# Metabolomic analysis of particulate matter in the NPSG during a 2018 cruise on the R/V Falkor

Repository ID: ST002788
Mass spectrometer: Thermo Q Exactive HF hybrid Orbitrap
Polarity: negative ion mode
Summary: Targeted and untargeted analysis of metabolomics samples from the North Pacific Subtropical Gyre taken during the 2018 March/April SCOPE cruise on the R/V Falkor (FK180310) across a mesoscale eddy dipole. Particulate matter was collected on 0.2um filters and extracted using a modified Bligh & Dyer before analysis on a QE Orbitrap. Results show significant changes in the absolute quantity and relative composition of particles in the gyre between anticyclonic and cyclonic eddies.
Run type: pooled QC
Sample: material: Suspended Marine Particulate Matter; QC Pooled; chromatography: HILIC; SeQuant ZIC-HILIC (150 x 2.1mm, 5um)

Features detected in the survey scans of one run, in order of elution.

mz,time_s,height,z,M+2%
198.078,1193,2.8e5,-,-
146.072,1193,2.6e5,-,-
216.089,1193,2.4e5,-,-
89.013,1193,2.4e5,-,-
191.057,1193,2.3e5,-,-
178.062,1193,1.7e5,-,-
103.039,1193,1.3e5,-,-
114.985,1194,3.9e5,-,-
118.941,1194,1.4e5,-,-
135.030,1194,1.0e5,-,-
61.115,1195,6.9e5,-,-
60.870,1195,6.3e5,-,-
239.950,1195,1.1e5,-,-
196.935,1196,4.3e5,-,-
280.898,1196,1.7e5,-,-
304.921,1197,3.1e5,-,-
166.062,1197,2.9e5,-,-
94.004,1197,2.9e5,-,-
67.029,1197,2.6e5,-,-
239.923,1197,2.5e5,-,-
94.913,1197,2.3e5,-,-
96.911,1197,2.0e5,-,-
165.078,1197,1.5e5,-,-
108.039,1197,1.5e5,-,-
134.071,1197,1.4e5,-,-
293.407,1197,1.4e5,-,-
179.057,1197,1.3e5,-,-
247.912,1197,3.0e5,-,-
293.905,1197,2.1e5,-,-
277.130,1197,1.5e5,-,-
60.979,1197,1.3e5,-,-
305.921,1197,1.3e5,-,-
178.934,1197,9.0e4,-,-
61.009,1198,1.7e5,-,-
101.988,1198,1.6e5,-,-
133.059,1198,1.1e5,-,-
208.953,1199,3.9e5,-,-
345.888,1199,3.3e5,-,-
333.880,1199,1.6e5,-,-
135.019,1199,1.2e5,-,-
